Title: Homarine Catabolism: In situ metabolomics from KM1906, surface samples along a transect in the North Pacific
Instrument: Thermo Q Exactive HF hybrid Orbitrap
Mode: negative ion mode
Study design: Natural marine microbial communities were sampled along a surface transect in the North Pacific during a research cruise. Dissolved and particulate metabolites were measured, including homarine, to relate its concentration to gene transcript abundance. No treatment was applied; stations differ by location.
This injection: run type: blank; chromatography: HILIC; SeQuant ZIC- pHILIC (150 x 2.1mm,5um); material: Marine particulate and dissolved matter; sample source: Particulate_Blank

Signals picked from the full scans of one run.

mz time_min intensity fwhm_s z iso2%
175.061 9.85 1.3e5 5 - -
198.078 9.85 1.3e5 5 - -
177.077 9.85 1.2e5 7 - -
201.077 9.85 9.5e4 10 - -
125.035 9.85 8.1e4 22 - -
137.035 9.85 7.5e4 11 - -
99.019 9.85 7.5e4 5 - -
121.040 9.85 7.3e4 5 - -
148.112 9.85 6.8e4 98 - -
288.909 9.85 5.2e4 8 - -
211.912 9.87 1.9e5 5 - -
94.931 9.87 8.2e4 38 - -
61.017 9.88 2.9e5 16 - -
212.235 9.88 1.2e5 28 - -
212.240 9.88 8.9e4 14 - -
95.027 9.88 5.5e4 6 - -
227.057 9.88 4.9e4 21 - -
137.986 9.91 5.9e4 70 - -
143.070 9.93 5.6e4 8 - -
112.998 9.96 4.9e4 7 - -
78.973 9.96 4.1e4 13 - -
82.029 9.98 2.6e5 7 - -
82.040 9.98 2.4e5 7 - -
65.013 9.98 2.3e5 10 - -
105.045 9.98 2.1e5 5 - -
122.035 9.98 1.6e5 9 - -
95.024 9.98 1.5e5 8 - -
138.066 9.98 1.3e5 7 - -
124.051 9.98 9.2e4 10 - -
108.019 9.98 9.0e4 6 - -
72.992 9.98 6.2e4 49 - -
203.093 9.98 5.3e4 9 - -
206.163 9.99 7.6e4 61 - -
336.327 9.99 6.8e4 37 - -
94.963 9.99 6.7e4 9 - -
171.067 10.01 1.7e5 7 - -
93.008 10.01 8.0e4 15 - -
198.078 10.01 7.1e4 13 - -
121.040 10.01 7.0e4 10 - -
133.040 10.01 6.9e4 10 - -
227.268 10.01 6.5e4 8 - -
97.040 10.01 4.7e4 6 - -
225.089 10.01 4.0e4 5 - -
136.051 10.02 2.0e5 8 - -
471.942 10.02 4.9e4 5 - -
281.249 10.02 4.8e4 15 - -
92.024 10.04 2.3e5 8 - -
81.045 10.04 1.8e5 6 - -
86.024 10.04 1.8e5 9 - -
163.062 10.04 1.7e5 8 - -
134.035 10.04 1.7e5 8 - -
150.066 10.04 1.6e5 8 - -
111.055 10.04 1.4e5 5 - -
114.935 10.04 1.0e5 27 - -
125.035 10.04 8.9e4 8 - -
137.035 10.04 7.8e4 11 - -
146.071 10.04 7.6e4 9 - -
134.071 10.04 7.6e4 5 - -
96.056 10.04 5.1e4 9 - -
103.998 10.04 4.4e4 12 - -
145.051 10.05 3.1e5 9 - -
120.056 10.05 2.8e5 7 - -
130.040 10.05 2.3e5 13 - -
131.035 10.05 2.3e5 13 - -
121.051 10.05 2.2e5 7 - -
157.051 10.05 1.8e5 6 - -
118.040 10.05 1.6e5 8 - -
90.009 10.05 1.2e5 10 - -
162.066 10.05 1.1e5 16 - -
144.056 10.05 1.1e5 20 - -
172.062 10.05 9.2e4 7 - -
177.078 10.05 7.2e4 10 - -
146.035 10.05 5.4e4 8 - -
95.028 10.05 4.7e4 7 - -
79.956 10.07 4.5e4 16 - -
215.082 10.07 4.4e4 16 - -
128.034 10.10 5.5e4 31 - -
196.903 10.10 4.4e4 15 - -
227.201 10.11 6.1e4 21 - -
135.982 10.11 5.1e4 11 - -
63.961 10.13 5.2e4 35 - -
151.039 10.13 4.0e4 6 - -
341.109 10.14 5.8e4 26 - -
173.045 10.14 5.4e4 23 - -
130.027 10.14 4.8e4 16 - -
258.921 10.16 5.3e4 8 - -
337.906 10.17 2.0e5 146 - -
297.153 10.17 4.5e4 15 - -
127.025 10.17 3.9e4 8 - -
112.998 10.19 6.6e4 31 - -
142.962 10.19 4.0e4 5 - -
141.965 10.20 5.4e4 6 - -
87.008 10.22 5.7e4 48 - -
339.200 10.23 5.5e4 11 - -
95.028 10.23 5.3e4 12 - -
281.248 10.23 4.4e4 17 - -
94.963 10.26 7.1e4 26 - -
181.071 10.26 6.1e4 11 - -
238.949 10.26 5.7e4 39 - -
111.019 10.26 5.5e4 32 - -
168.049 10.28 6.3e4 15 - -
94.029 10.28 5.3e4 8 - -
212.131 10.29 9.0e4 21 - -
208.950 10.29 7.0e4 27 - -
473.283 10.29 6.9e4 22 - -
283.630 10.29 4.3e4 26 - -
93.008 10.29 4.0e4 7 - -
163.062 10.33 1.4e5 4 - -
124.051 10.33 7.2e4 7 - -
258.921 10.33 5.2e4 5 - -
121.040 10.33 5.0e4 7 - -
134.071 10.33 4.2e4 13 - -
78.966 10.34 1.6e5 23 - -
102.988 10.34 5.5e4 51 - -
192.911 10.34 5.3e4 8 - -
143.107 10.36 2.0e5 274 - -
125.035 10.36 5.7e4 14 - -
272.924 10.36 5.3e4 36 - -
129.018 10.37 9.4e4 41 - -
99.019 10.37 6.4e4 6 - -
471.943 10.39 1.2e5 15 - -
173.977 10.39 6.1e4 17 - -
147.029 10.39 5.9e4 16 - -
123.523 10.39 4.2e4 11 - -
242.176 10.40 6.6e4 8 - -
61.036 10.40 6.0e4 8 - -
114.935 10.42 7.8e4 13 - -
207.953 10.42 7.6e4 23 - -
120.056 10.43 2.2e5 6 - -
121.051 10.43 2.0e5 22 - -
118.040 10.43 2.0e5 6 - -
131.035 10.43 2.0e5 15 - -
186.078 10.43 1.6e5 4 - -
157.051 10.43 1.5e5 14 - -
125.899 10.43 5.3e4 8 - -
560.876 10.43 5.0e4 24 - -
190.073 10.43 4.9e4 5 - -
144.056 10.45 6.2e4 18 - -
268.071 10.45 4.7e4 6 - -
91.021 10.46 2.2e5 49 - -
227.269 10.46 8.9e4 59 - -
286.912 10.46 8.0e4 6 - -
192.911 10.46 4.0e4 13 - -
109.941 10.48 5.6e4 5 - -
167.057 10.48 5.2e4 8 - -
203.092 10.48 4.6e4 11 - -
141.000 10.51 1.6e5 12 - -
103.998 10.51 5.1e4 15 - -
100.039 10.51 4.6e4 15 - -
339.200 10.51 4.0e4 8 - -
80.011 10.52 9.0e4 80 - -
212.018 10.52 7.9e4 13 - -
288.909 10.52 5.4e4 15 - -
227.057 10.52 5.1e4 22 - -
146.024 10.54 6.8e4 27 - -
293.176 10.54 5.7e4 12 - -
92.024 10.57 2.2e5 11 - -
120.056 10.57 2.1e5 12 - -
171.067 10.57 2.0e5 25 - -
130.040 10.57 1.8e5 14 - -
105.045 10.57 1.7e5 25 - -
66.009 10.57 1.2e5 10 - -
122.035 10.57 9.2e4 10 - -
144.056 10.57 8.6e4 10 - -
114.935 10.57 7.3e4 6 - -
170.996 10.57 7.2e4 50 - -
96.056 10.57 5.2e4 6 - -
188.954 10.57 5.2e4 16 - -
185.082 10.57 5.0e4 15 - -
135.055 10.57 4.4e4 6 - -
71.013 10.58 1.5e5 39 - -
165.040 10.58 4.6e4 12 - -
341.109 10.60 6.3e4 43 - -
96.008 10.61 1.0e5 7 - -
124.051 10.61 9.8e4 7 - -
108.019 10.61 8.0e4 13 - -
99.019 10.61 7.8e4 16 - -
198.078 10.61 7.0e4 8 - -
74.024 10.61 6.8e4 6 - -
125.035 10.61 6.6e4 16 - -
286.912 10.61 5.4e4 9 - -
134.071 10.61 5.3e4 10 - -
157.997 10.61 5.1e4 35 - -
242.176 10.61 4.7e4 13 - -
107.043 10.63 1.1e5 27 - -
138.066 10.63 9.0e4 8 - -
137.035 10.63 8.0e4 55 - -
146.071 10.63 5.3e4 8 - -
111.055 10.64 1.1e5 14 - -
107.024 10.64 9.6e4 36 - -
123.055 10.66 1.4e5 14 - -
172.062 10.66 4.6e4 5 - -
164.046 10.66 4.0e4 7 - -
149.046 10.66 4.0e4 13 - -
211.912 10.69 2.0e5 15 - -
471.943 10.69 1.4e5 5 - -
93.008 10.69 7.3e4 6 - -
94.963 10.70 9.0e4 8 - -
174.974 10.70 6.1e4 27 - -
203.092 10.70 5.6e4 9 - -
